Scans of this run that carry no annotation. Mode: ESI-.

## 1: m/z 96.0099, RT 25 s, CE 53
50.003:557 50.435:151 58.203:159 68.014:999 83.823:160 96.010:329

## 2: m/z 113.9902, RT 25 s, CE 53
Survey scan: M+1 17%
68.996:989 69.999:999 91.989:823 91.994:406

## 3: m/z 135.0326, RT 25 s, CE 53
50.072:142 57.065:137 61.985:145 65.015:259 76.048:166 89.913:157 91.991:286 92.027:505 99.927:999 126.966:175 129.847:170 135.033:346

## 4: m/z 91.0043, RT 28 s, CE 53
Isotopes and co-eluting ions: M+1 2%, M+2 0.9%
58.842:899 74.318:999

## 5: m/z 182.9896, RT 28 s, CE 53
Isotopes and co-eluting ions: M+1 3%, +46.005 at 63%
68.996:999 112.987:280

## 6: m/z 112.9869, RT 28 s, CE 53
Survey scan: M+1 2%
68.996:999 112.987:46

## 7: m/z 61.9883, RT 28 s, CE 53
61.988:999

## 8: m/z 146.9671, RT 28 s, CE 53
61.988:999

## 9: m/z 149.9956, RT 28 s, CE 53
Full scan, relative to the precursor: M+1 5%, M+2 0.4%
52.958:138 69.062:151 91.103:171 91.989:230 91.994:189 98.128:163 106.006:350 147.084:174 149.996:999

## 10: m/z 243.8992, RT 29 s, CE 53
54.387:97 61.988:999 68.117:104 78.879:113 81.753:120 91.991:275 96.438:129 182.728:140

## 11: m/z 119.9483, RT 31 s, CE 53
61.988:999

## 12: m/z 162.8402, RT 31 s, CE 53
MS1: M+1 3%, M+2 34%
61.988:999 162.840:377

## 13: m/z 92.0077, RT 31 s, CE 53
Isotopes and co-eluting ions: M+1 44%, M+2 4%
52.816:653 60.289:679 68.661:698 69.045:866 69.522:740 87.935:999

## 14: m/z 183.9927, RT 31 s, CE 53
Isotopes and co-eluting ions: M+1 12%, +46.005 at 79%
68.996:999 69.999:446 112.987:104 113.990:217

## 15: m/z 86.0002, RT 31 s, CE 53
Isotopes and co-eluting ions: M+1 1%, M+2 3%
50.271:39 51.190:51 60.450:44 86.000:999

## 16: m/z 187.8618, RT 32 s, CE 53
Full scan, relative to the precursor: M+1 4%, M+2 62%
61.988:999 91.988:51 94.086:53 141.869:588 159.880:442

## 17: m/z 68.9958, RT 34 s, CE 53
53.070:999 54.231:805 56.073:703 60.060:748

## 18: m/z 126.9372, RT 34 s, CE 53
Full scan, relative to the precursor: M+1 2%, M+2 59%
55.083:77 63.993:86 82.947:999

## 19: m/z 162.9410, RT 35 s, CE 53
61.988:999

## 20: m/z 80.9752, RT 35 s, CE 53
69.849:999 73.461:839

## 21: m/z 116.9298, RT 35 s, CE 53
73.030:155 90.011:48 99.927:999 116.930:568

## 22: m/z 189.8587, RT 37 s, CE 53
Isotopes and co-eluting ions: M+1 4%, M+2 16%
55.906:65 61.988:999 91.992:71 143.867:506 161.877:284

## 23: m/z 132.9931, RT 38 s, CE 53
68.996:999 71.014:183 112.987:188 115.005:247

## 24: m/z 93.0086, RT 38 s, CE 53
64.007:212 65.015:910 65.999:325 76.897:183 93.011:999

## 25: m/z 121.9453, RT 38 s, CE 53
61.988:999 91.990:45

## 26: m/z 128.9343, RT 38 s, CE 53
84.944:999 91.992:148 100.130:128 124.107:115

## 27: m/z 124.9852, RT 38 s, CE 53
61.988:999 91.993:46 96.961:166

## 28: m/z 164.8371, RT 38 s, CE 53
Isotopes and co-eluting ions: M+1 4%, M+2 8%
61.988:803 74.347:229 82.518:270 83.421:248 117.426:267 149.114:292 164.838:999

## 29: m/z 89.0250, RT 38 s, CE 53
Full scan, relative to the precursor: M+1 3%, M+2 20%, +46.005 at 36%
51.387:116 52.726:131 53.423:123 55.847:117 62.110:136 89.025:999

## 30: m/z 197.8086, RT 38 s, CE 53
57.931:131 61.989:668 68.996:265 75.000:134 75.951:162 162.840:999 181.104:180 197.809:324

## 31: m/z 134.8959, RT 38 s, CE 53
52.964:96 52.967:118 54.979:112 63.906:128 65.015:142 91.992:194 92.026:189 99.927:651 134.896:999

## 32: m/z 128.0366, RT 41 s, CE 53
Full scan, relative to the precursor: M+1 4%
58.223:332 58.457:404 62.471:307 113.643:400 125.191:390 128.037:999

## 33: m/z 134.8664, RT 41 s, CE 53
65.015:104 91.992:98 92.026:177 99.927:359 134.867:999

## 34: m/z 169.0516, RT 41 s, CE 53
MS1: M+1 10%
55.920:430 73.994:444 76.083:465 83.014:598 85.030:541 91.990:999 107.052:574 129.119:510 140.158:463

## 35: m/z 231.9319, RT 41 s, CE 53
52.828:122 53.327:128 61.988:999 74.226:122 77.513:149 80.621:174 86.557:175 99.927:578 109.715:155 218.863:157

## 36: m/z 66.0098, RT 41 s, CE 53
64.136:13 66.010:999

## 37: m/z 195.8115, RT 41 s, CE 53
78.929:132 140.021:149 160.843:999 195.812:183

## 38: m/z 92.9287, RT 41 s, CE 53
50.068:256 64.007:317 65.015:999 92.929:520

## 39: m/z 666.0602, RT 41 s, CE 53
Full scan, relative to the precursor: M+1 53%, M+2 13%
99.927:703 184.007:294 184.041:416 247.737:359 524.003:369 666.057:999

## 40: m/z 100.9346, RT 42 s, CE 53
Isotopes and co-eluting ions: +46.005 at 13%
50.985:446 63.027:454 91.990:999 100.934:753

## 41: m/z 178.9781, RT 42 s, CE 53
51.974:205 62.071:265 84.991:999 91.993:363 101.139:255

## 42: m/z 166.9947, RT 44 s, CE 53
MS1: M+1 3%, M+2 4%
68.996:999 101.100:130 101.932:146 156.180:145

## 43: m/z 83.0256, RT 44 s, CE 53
52.579:101 57.156:92 66.563:92 70.190:84 72.955:89 83.026:999

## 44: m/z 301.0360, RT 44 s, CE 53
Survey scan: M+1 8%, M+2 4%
62.971:278 76.970:262 78.966:950 91.992:697 94.982:254 96.977:999 108.994:381 130.982:367 134.993:788 136.989:268 150.988:327 209.009:735 229.016:576 301.036:600

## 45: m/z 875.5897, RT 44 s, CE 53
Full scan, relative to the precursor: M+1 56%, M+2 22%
79.958:999 80.966:185 875.590:120

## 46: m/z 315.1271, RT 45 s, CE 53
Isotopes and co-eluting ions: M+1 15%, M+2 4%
79.958:637 80.966:48 91.989:99 91.995:51 95.953:999 96.961:441 148.054:116 205.124:76 220.148:74 315.128:161

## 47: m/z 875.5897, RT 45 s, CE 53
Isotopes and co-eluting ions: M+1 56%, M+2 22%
79.958:999 80.966:211

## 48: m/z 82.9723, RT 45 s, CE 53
59.077:912 63.981:999 65.994:794

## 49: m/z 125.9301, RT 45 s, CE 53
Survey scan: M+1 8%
53.896:410 65.999:607 95.961:500 125.930:999

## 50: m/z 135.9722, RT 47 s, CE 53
61.989:999 65.998:336 81.012:265 101.123:278 103.035:316 113.961:280 135.973:805

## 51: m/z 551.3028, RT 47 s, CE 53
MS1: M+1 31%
79.958:196 96.961:999 551.306:115

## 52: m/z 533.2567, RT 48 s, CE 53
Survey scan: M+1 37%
79.958:179 91.994:44 96.961:999 533.259:75

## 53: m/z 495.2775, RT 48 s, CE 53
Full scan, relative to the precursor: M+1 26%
62.065:41 79.958:197 82.101:41 91.992:58 96.961:999 115.845:52 193.032:48 300.078:46 324.988:54 413.303:48 495.278:204

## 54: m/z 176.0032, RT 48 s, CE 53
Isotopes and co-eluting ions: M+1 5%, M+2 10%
59.978:129 80.108:130 80.966:135 91.988:520 91.995:297 96.047:999 110.912:129

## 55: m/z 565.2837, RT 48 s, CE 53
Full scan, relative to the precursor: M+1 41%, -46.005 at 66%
79.958:150 91.992:168 96.961:999 415.063:42 565.284:98

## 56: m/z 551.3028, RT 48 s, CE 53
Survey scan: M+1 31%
79.958:192 91.990:249 96.961:999 144.923:53 381.075:54

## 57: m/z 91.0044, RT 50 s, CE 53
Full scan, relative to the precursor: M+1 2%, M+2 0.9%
60.489:938 62.123:822 68.312:876 88.962:999

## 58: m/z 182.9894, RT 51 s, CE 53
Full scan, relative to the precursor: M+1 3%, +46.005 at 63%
68.996:999 112.987:260

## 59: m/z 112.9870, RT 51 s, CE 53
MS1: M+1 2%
68.996:999

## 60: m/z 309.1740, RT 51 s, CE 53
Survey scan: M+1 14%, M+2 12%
79.958:450 91.991:60 95.953:236 96.961:999 309.175:225

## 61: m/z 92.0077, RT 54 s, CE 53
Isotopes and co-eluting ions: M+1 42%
59.546:763 65.139:893 70.847:999 73.020:842

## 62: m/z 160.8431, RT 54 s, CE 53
56.753:287 57.461:262 63.272:317 74.077:297 75.506:288 78.114:284 91.992:999 94.623:344 137.319:362 152.175:382

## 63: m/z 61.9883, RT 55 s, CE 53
61.988:999

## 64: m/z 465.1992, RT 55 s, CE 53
79.958:175 96.961:999

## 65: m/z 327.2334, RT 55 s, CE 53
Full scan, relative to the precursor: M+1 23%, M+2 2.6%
54.950:374 59.014:552 64.032:393 91.990:999 91.995:582 168.153:412 173.104:398 189.867:440 263.735:425

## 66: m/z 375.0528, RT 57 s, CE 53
79.958:570 91.992:52 95.953:143 96.961:999 96.994:80 152.986:69 329.048:61

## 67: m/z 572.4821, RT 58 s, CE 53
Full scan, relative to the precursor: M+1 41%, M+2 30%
79.958:286 91.989:70 151.925:60 232.190:59 421.939:66 572.483:999

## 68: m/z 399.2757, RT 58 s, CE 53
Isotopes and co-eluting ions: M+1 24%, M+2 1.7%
63.962:117 79.958:999 80.966:131 91.991:247 96.961:513 133.087:109 206.876:112

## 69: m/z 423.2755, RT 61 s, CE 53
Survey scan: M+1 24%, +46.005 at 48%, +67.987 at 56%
55.971:144 79.958:999 91.989:299 91.994:177 99.984:151 172.895:174 212.093:176

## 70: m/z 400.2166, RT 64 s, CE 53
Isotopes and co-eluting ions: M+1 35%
50.987:99 61.068:115 79.958:999 124.009:644 201.255:132 282.797:122

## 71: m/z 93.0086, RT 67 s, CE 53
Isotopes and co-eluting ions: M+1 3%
51.189:663 54.502:724 60.693:889 68.173:751 85.095:813 91.181:999

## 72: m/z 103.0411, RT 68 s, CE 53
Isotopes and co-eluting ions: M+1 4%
59.014:999 61.988:64 91.992:102 103.042:271

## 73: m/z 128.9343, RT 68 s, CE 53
58.303:101 60.230:115 84.944:999 91.989:191 91.994:180

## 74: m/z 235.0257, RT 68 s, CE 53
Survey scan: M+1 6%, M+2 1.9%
51.598:691 64.264:783 72.231:850 185.521:999

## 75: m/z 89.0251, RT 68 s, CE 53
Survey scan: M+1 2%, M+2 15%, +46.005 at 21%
55.932:101 57.579:89 82.080:101 89.025:999

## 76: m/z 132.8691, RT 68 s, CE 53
50.954:100 55.894:91 91.988:177 91.993:219 107.887:101 132.869:999

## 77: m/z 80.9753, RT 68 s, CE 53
78.175:999

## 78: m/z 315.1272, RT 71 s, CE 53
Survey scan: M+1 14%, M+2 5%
79.958:783 95.953:999 96.961:430 148.054:100 205.124:58 205.804:43 220.147:73 238.887:49 315.128:155

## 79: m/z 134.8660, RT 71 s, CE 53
65.015:187 75.086:108 87.874:112 92.027:117 99.927:221 134.867:999

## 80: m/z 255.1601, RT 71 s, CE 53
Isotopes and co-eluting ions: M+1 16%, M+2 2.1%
65.001:759 67.050:688 183.858:825 244.834:999 255.161:982

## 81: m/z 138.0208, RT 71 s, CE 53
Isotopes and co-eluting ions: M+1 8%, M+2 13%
91.990:411 108.023:819 138.021:999

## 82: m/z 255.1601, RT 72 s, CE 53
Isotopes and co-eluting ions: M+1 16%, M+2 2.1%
63.751:720 65.070:670 73.882:685 76.151:661 86.701:807 87.394:676 160.759:754 175.241:717 195.076:999 222.442:709 235.333:756 241.638:804 251.703:739

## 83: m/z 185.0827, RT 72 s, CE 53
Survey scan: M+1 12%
50.174:973 51.187:975 53.778:828 60.350:820 84.164:878 91.990:999

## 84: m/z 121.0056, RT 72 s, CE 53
65.999:613 92.028:584 93.035:670 108.023:999

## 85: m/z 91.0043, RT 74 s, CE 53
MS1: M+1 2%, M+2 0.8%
50.171:804 55.189:741 56.173:784 56.725:828 63.674:944 66.476:869 78.983:861 80.081:865 88.246:999

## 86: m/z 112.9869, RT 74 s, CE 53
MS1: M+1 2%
68.996:999 112.987:43

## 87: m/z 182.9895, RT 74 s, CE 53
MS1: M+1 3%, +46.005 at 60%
68.996:999 112.987:322

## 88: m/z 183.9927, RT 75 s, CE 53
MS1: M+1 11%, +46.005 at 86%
68.996:999 69.999:493 112.987:98 113.990:224

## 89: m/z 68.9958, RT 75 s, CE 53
54.656:999 58.680:864 60.139:926 62.227:969 66.779:968

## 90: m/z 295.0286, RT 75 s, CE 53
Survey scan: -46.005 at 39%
52.028:262 61.988:677 91.991:960 93.003:348 150.990:578 152.970:999 249.268:411

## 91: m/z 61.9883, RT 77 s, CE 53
61.988:999

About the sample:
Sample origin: Mus musculus
Mass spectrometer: Thermo Q Exactive Orbitrap
Sample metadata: material: duodenum intestinal content; time: 4 h after injection; dose: 3 µg per mouse; treatment: intracerebroventricular leptin; chromatography: HILIC; Merck SeQuant ZIC-HILIC (150 x 2.1 mm, 5 µm); sample source: Intestinal content
Project: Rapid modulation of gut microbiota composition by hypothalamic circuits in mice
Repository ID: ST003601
